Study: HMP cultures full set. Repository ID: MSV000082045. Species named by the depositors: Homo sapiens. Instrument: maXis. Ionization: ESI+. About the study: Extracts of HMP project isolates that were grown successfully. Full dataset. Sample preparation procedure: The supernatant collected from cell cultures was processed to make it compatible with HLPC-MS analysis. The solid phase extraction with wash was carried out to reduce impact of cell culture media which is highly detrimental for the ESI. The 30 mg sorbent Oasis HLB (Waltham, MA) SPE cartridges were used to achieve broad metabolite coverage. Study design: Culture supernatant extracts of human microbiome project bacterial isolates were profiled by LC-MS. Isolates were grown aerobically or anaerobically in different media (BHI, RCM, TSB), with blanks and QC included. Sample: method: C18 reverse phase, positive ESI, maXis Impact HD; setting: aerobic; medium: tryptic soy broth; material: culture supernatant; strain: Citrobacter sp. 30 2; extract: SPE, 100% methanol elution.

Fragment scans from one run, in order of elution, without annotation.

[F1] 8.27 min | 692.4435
# Abundant
551.4383 552.4443
# Less abundant
85.0832 282.2448 313.2354 549.4246 550.4327 553.4460
# Low abundance
83.0652 95.0657 123.0972 239.2065 551.5524 552.3670

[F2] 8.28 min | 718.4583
# Abundant
577.4547 578.4576
# Less abundant
575.4386 579.4610
# Low abundance
83.0678 95.0676 109.0798 282.2431 308.2570 313.2391 339.2498 576.4413 580.4620 718.4515

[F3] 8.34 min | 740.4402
# Abundant
163.9859 740.4430
# Less abundant
80.9309 83.0665 95.0668 120.9472 149.1146 577.4490 599.4449 603.4739 697.3965
# Low abundance
600.4100 600.4365 738.4086

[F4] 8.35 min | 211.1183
# Abundant
211.1202
# Less abundant
86.0777 114.0698 138.1074 183.1253
# Low abundance
81.0507 154.0509

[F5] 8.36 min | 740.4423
# Abundant
740.4437
# Less abundant
97.0805 120.9466 138.9612 163.9871 177.0868 265.2219 308.2691 577.4655 601.4573 603.4714 697.3980 737.4294
# Low abundance
578.4678

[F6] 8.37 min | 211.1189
# Abundant
211.1192
# Less abundant
110.0370 114.0721 120.0629 138.1083 198.0636
# Low abundance
98.0415

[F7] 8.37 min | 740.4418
# Abundant
740.4434
# Less abundant
81.0539 83.0674 95.0651 120.9474 149.0220 163.9851 181.9935 577.4727 578.4617 599.4349 603.4694 697.3930 698.4052

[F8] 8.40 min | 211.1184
# Abundant
211.1185
# Less abundant
86.0762 98.0405 136.0601 138.1086 155.0552 183.1289

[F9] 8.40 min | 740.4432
# Abundant
225.0196 299.0304 599.4384 740.4409
# Less abundant
120.9472 149.0221 167.0345 221.0552 239.0669 358.9908 359.9915 429.0433 430.0486 697.4140

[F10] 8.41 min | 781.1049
# Abundant
781.1055
# Less abundant
223.0402 225.0181 299.0362 355.0315 356.0302 357.0261 371.0643 372.0601 373.0570 447.0823
# Low abundance
285.9795 445.0695 446.0774

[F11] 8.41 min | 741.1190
# Abundant
163.9876 167.0350 299.0290 300.0272 358.9891
# Less abundant
149.0237 225.0160 239.0690 281.0213 301.0287 416.9879 429.0472 503.0560 697.4065

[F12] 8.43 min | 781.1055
# Abundant
781.1082
# Less abundant
223.0341 297.0511 299.0323 355.0376 356.0237 357.0349 371.0600 372.0638 373.0634 431.0421
# Low abundance
266.9742 284.9837 447.0749

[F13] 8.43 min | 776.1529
# Abundant
225.0169 281.0175 355.0302 358.9897 371.0631 429.0454
# Less abundant
223.0376 239.0665 284.9804 285.9832 297.0446 299.0254 430.0485 446.0805

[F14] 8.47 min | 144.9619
# Abundant
121.9488
# Less abundant
128.0722 131.9457 144.9618

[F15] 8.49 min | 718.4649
# Abundant
577.4610 578.4636
# Less abundant
308.2611 579.4675
# Low abundance
83.0689 85.0859 95.0701 97.0841 239.2093 282.2474 313.2415 339.2560 580.4760 718.4675

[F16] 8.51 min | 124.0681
# Abundant
124.0683
# Less abundant
106.0564
# Low abundance
80.0384 83.0372

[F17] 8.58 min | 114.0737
# Abundant
114.0739
# Less abundant
79.0371 89.9850 98.9895

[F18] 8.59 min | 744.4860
# Abundant
603.4758 604.4766 741.4622
# Less abundant
83.0692 109.0837 120.9484 163.9857 265.2278 308.2685 339.2576 480.2585 577.4586 698.4415 742.4573

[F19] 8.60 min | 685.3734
# Abundant
685.3745
# Less abundant
157.0457 185.8640 190.8810
# Low abundance
221.1367 231.0900 319.2038 333.9282 348.9856 352.7657 456.6956 537.4807 608.5574 619.0732

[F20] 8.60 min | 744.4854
# Abundant
603.4758 604.4859
# Less abundant
83.0690 93.0529 97.0834 121.0814 265.2269 308.2682 355.2440 601.4827 605.4846 741.3900 741.4536 742.4866

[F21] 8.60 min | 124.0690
# Abundant
124.0697
# Less abundant
84.0281 106.0560
# Low abundance
83.0434

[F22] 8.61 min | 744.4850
# Abundant
603.4816 604.4758
# Less abundant
81.0524 97.0854 120.9482 163.9871 284.7838 308.2663 339.2537 605.4818 740.4514 741.4532 742.4620 744.4850

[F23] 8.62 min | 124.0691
# Abundant
124.0696
# Less abundant
79.0350 106.0545

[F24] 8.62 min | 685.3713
# Abundant
685.3737
# Low abundance
162.8915 190.8811 272.0367 301.0679 310.2764 337.0733 358.7536 478.8537 482.9585 549.4393 665.4007 679.1578 683.4169

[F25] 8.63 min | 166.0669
# Abundant
120.0626
# Less abundant
103.0385 107.0355 131.0327 137.0904 148.9999 149.0383 149.0621 166.0673
# Low abundance
104.0400 121.0616

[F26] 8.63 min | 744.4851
# Abundant
603.4803
# Less abundant
81.0516 163.9881 604.4853 605.4874 741.4462 742.4492
# Low abundance
95.0671 107.0677 108.0773 109.0823 164.9663 308.2791 697.4244

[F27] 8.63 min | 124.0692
# Abundant
124.0680
# Less abundant
80.0337 106.0566 108.0244

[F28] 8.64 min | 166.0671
# Abundant
120.0624
# Less abundant
124.0674 125.9968
# Low abundance
80.0401 121.0752 125.0534 137.1159

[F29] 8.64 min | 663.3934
# Abundant
251.0189 327.0459 383.1059 439.1612 495.2218 607.3337 608.3323 663.3990
# Less abundant
284.7837 384.1049 441.1714 496.2178 551.2740 552.2878

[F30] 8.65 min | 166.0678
# Abundant
120.0636
# Less abundant
121.0663 124.0673 139.1059 149.0401 149.9996
# Low abundance
103.0423 130.8708 147.0470

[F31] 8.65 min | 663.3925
# Abundant
327.0481 383.1068 439.1647 495.2188 607.3381 608.3398 663.3970
# Less abundant
251.0197 284.7873 384.1083 440.1645 496.2244 551.2877 552.2824

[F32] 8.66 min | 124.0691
# Abundant
124.0698
# Less abundant
121.0443
# Low abundance
83.0474 106.0514

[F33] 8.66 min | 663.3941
# Abundant
439.1635 495.2227 551.2767 607.3396 608.3378 663.3928
# Less abundant
327.0463 328.0457 383.1020 440.1709 496.2275 552.2809 609.3259 661.3895

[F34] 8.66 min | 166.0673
# Abundant
120.0633
# Less abundant
83.0438 93.0520 107.0330 121.0670 124.0686 131.0380

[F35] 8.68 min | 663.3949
# Abundant
439.1591 495.2200 551.2824 607.3383 608.3395 663.3959
# Less abundant
251.0215 307.0797 327.0473 383.1029 440.1641 552.2892 609.3445 661.3922

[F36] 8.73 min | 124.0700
# Abundant
124.0703
# Low abundance
94.0077

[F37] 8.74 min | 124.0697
# Abundant
124.0704
# Less abundant
83.0469 84.0363 106.0554
# Low abundance
104.0435

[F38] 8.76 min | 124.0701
# Abundant
124.0692
# Less abundant
83.0455 107.0703

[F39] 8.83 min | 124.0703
# Abundant
124.0711
# Less abundant
80.0449 106.0569
# Low abundance
107.0482

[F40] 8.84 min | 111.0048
# Abundant
96.9934 105.9979
# Less abundant
78.9843 87.9895 102.9273 109.0094
# Low abundance
82.9190

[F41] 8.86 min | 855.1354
# Abundant
371.0694 855.1395
# Less abundant
223.0462 284.9839 299.0434 300.0367 355.0397 356.0465 357.0430 372.0757 373.0754 430.0553 445.0880 446.0858

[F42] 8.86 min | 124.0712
# Abundant
124.0713
# Less abundant
83.0450 106.0591
# Low abundance
115.9508

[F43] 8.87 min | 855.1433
# Abundant
855.1412
# Less abundant
223.0431 225.0220 284.9880 299.0349 300.0358 355.0456 356.0407 357.0394 371.0700 372.0729 373.0724 446.0886 447.0900

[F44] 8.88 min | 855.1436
# Abundant
855.1428
# Less abundant
267.9734 284.9885 299.0413 301.0285 355.0450 356.0405 357.0376 371.0698 372.0764 373.0765 430.0504 447.0988 448.0806

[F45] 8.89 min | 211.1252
# Abundant
211.1257
# Less abundant
86.0840 137.0828 138.1125 154.0558 183.1345
# Low abundance
99.0470 136.1078 140.1268

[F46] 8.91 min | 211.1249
# Abundant
211.1248
# Less abundant
86.0798 98.0484 123.0649 148.0786 168.0568 185.1408

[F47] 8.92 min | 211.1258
# Abundant
211.1287
# Less abundant
86.0826 98.0419 114.0751 122.0925 139.1343 154.0532 183.1189

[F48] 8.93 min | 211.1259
# Abundant
211.1267
# Less abundant
79.0380 86.0836 98.0451 98.0805 133.0009 138.1088 154.0560 155.1393

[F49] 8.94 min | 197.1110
# Abundant
197.1105
# Less abundant
76.0257 84.0295 98.0410 99.0508 100.0627 104.0375 123.0629 141.1208 151.0612 169.0891 181.0459

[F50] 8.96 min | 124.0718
# Abundant
124.0719
# Less abundant
80.0438 83.0470 106.0554

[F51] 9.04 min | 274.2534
# Abundant
274.2572
# Less abundant
102.0781 106.0702 213.1144 229.1337 255.2303
# Low abundance
149.0358

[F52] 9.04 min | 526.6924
# Abundant
190.8868
# Less abundant
88.9641 126.0408 127.9437 128.0496 136.0617 193.0829 208.8927 291.9097 320.8349 359.1438 399.1157 409.2143 525.0061

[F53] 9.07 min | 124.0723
# Abundant
124.0731
# Low abundance
83.0443 106.0691 108.0584

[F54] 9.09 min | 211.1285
# Abundant
211.1295
# Less abundant
86.0842 98.0608 136.1097 138.1106 170.1768

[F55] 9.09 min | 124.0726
# Abundant
124.0720
# Less abundant
106.0564
# Low abundance
82.9271 121.0654

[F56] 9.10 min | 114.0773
# Abundant
114.0768
# Less abundant
97.0486 97.0721

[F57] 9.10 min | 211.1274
# Abundant
211.1261
# Less abundant
86.0799 98.0462 112.1023 128.0490 131.0481 169.1299 183.1353 185.1515

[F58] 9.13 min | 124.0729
# Abundant
124.0731
# Less abundant
83.0411 106.0595

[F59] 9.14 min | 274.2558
# Abundant
274.2554
# Less abundant
233.8366 256.2505 259.0764

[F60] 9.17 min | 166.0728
# Abundant
120.0676 166.0726
# Less abundant
103.0409 107.0322 123.0631 124.0727
# Low abundance
83.0425 105.0294 119.9411 121.0708 122.0527 139.1062 147.9186 164.0982

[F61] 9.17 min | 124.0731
# Abundant
124.0745
# Low abundance
106.0624

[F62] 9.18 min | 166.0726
# Abundant
120.0685 166.0749
# Less abundant
83.0455 103.0418 106.0460 121.0719 124.0763 138.0396 139.0717
# Low abundance
92.0357 123.0820 139.1078

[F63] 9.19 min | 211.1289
# Abundant
211.1278
# Less abundant
87.0872 98.0485 109.0841 111.0674 154.0542 167.1320
# Low abundance
133.0881 140.0359 184.0996

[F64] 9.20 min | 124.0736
# Abundant
124.0741
# Less abundant
106.0579

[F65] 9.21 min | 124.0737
# Abundant
124.0731
# Less abundant
83.0470
# Low abundance
106.0570

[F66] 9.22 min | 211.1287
# Abundant
211.1308
# Less abundant
76.0248 81.0334 83.0748 84.0300 86.0838 112.0655 126.0803 165.1236 169.0907 183.1046
# Low abundance
137.0555 194.1040

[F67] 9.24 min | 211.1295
# Abundant
211.1302
# Less abundant
86.0836 123.0747 126.0514 154.0581 195.0688
# Low abundance
195.1230

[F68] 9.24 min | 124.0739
# Abundant
124.0744
# Low abundance
80.0362 83.0461 121.0805

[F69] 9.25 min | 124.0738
# Abundant
124.0735
# Less abundant
106.0611
# Low abundance
104.0457 105.0532

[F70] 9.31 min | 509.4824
# Abundant
254.2350 271.2577 282.2655 299.2903 509.4752
# Less abundant
226.2106 253.2496 255.2365 256.2345 272.2600 281.2807 283.2651 300.2978 311.3037

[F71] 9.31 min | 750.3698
# Abundant
709.3472 710.3524 711.3398
# Less abundant
219.0758 220.0845 299.0061 487.1565 505.1853 693.3088 694.3276 695.3098 712.3428 713.3474 750.3714

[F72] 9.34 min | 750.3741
# Abundant
709.3475 710.3497 711.3494
# Less abundant
219.0830 693.3167 695.3145 712.3494
# Low abundance
147.1040 175.0999 191.1303 331.1297 471.1313 694.3214 750.3713

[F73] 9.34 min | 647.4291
# Abundant
147.1047 647.4276
# Less abundant
161.1182 189.1481 235.0374 291.0982 347.1591 348.1700 441.2688
# Low abundance
148.1057 171.0011 292.1029 329.1437 591.3633

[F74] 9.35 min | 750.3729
# Abundant
709.3477 710.3497 711.3481
# Less abundant
693.3176 712.3484
# Low abundance
175.1014 219.0806 331.1288 471.1315 473.1301 653.2896 694.3210 695.3217 713.3498

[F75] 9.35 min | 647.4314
# Abundant
647.4287
# Less abundant
147.1050 235.0382 291.0992 347.1595 441.2729
# Low abundance
132.0831 133.0902 161.1145 292.1110 329.1576 348.1651 385.2155 403.2256

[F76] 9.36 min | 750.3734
# Abundant
709.3497 710.3519 711.3477
# Less abundant
219.0793 693.3176 712.3513
# Low abundance
175.0986 271.0593 331.1262 471.1263 473.1381 694.3207 695.3122 713.3527

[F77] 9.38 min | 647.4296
# Abundant
647.4302
# Less abundant
147.1042 235.0393 291.0999 347.1604
# Low abundance
148.1061 161.1194 189.1527 292.1047 348.1660 403.2196 441.2730 442.2803 591.3646

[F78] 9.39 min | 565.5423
# Abundant
282.2650 299.2910 309.3131 310.2950 327.3215 565.5427
# Less abundant
281.2806 283.2679 311.2994 328.3222
# Low abundance
190.8920 300.2932 310.2424 547.5353

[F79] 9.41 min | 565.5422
# Abundant
282.2662 299.2915 310.2960 327.3207 565.5435
# Less abundant
281.2807 283.2654 300.2905 309.3141 311.2969 328.3251
# Low abundance
299.2549 310.8623 547.5355

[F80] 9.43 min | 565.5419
# Abundant
281.2805 282.2657 299.2914 310.2978 327.3222 565.5437
# Less abundant
283.2699 300.2948 309.3105 311.2993 328.3252
# Low abundance
284.2743 329.3245 547.5299

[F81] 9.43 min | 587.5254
# Abundant
587.5253
# Low abundance
82.9296 162.8974 181.0824 207.1607 248.9710 252.1337 255.1236 302.9182 312.0941 382.0905 388.2072 583.1011 584.0271

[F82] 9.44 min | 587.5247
# Abundant
587.5247
# Low abundance
80.9352 82.9320 190.8887 203.0443 232.0790 245.9933 307.0860 310.3125 316.1155 419.2277 551.7271 566.5503 585.5075

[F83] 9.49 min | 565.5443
# Abundant
282.2667 299.2919 310.2974 327.3235 565.5448
# Less abundant
281.2821 283.2689 300.2943 309.3139 311.3009 328.3226
# Low abundance
312.3045 547.5336

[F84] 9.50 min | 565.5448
# Abundant
281.2822 282.2662 299.2927 310.2978 327.3240 565.5449
# Less abundant
283.2681 300.2948 309.3137 311.3000 328.3276
# Low abundance
284.2666 312.3005 547.5312

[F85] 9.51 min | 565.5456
# Abundant
282.2668 299.2932 309.3127 310.2971 327.3234 565.5448
# Less abundant
281.2823 283.2692 300.2951 311.3001 328.3264
# Low abundance
301.3003 329.3286 547.5320

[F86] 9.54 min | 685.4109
# Abundant
685.4114
# Low abundance
190.8949 208.9036 283.2148 342.2612 345.1057 429.0622 472.2313 495.1859 581.2537 656.4105 665.3600 672.3878 675.5868

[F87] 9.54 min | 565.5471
# Abundant
282.2681 310.2979 327.3220 565.5452
# Less abundant
281.2835 283.2705 299.2933 309.3162 311.3007
# Low abundance
284.2657 284.2885 300.2953 312.3045 328.3260

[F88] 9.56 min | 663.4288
# Abundant
251.0349 327.0675 383.1256 439.1861 440.1936 495.2472 496.2531 551.3050 607.3646 608.3724 663.4323
# Less abundant
147.1077 552.3082 609.3727

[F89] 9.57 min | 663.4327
# Abundant
251.0351 327.0609 383.1241 439.1859 495.2497 551.3112 607.3691 608.3789 663.4295
# Less abundant
147.1110 384.1287 440.1902 496.2438 552.3111

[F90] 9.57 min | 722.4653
# Abundant
495.2466 663.4282 664.4393 685.4105
# Less abundant
251.0374 327.0675 383.1196 439.1874 440.1913 496.2517 551.3082 607.3747 608.3743 686.4166

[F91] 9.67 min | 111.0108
# Abundant
96.9973 106.0037
# Less abundant
78.9867 83.9834 87.9902 88.9924 97.9942 98.9943
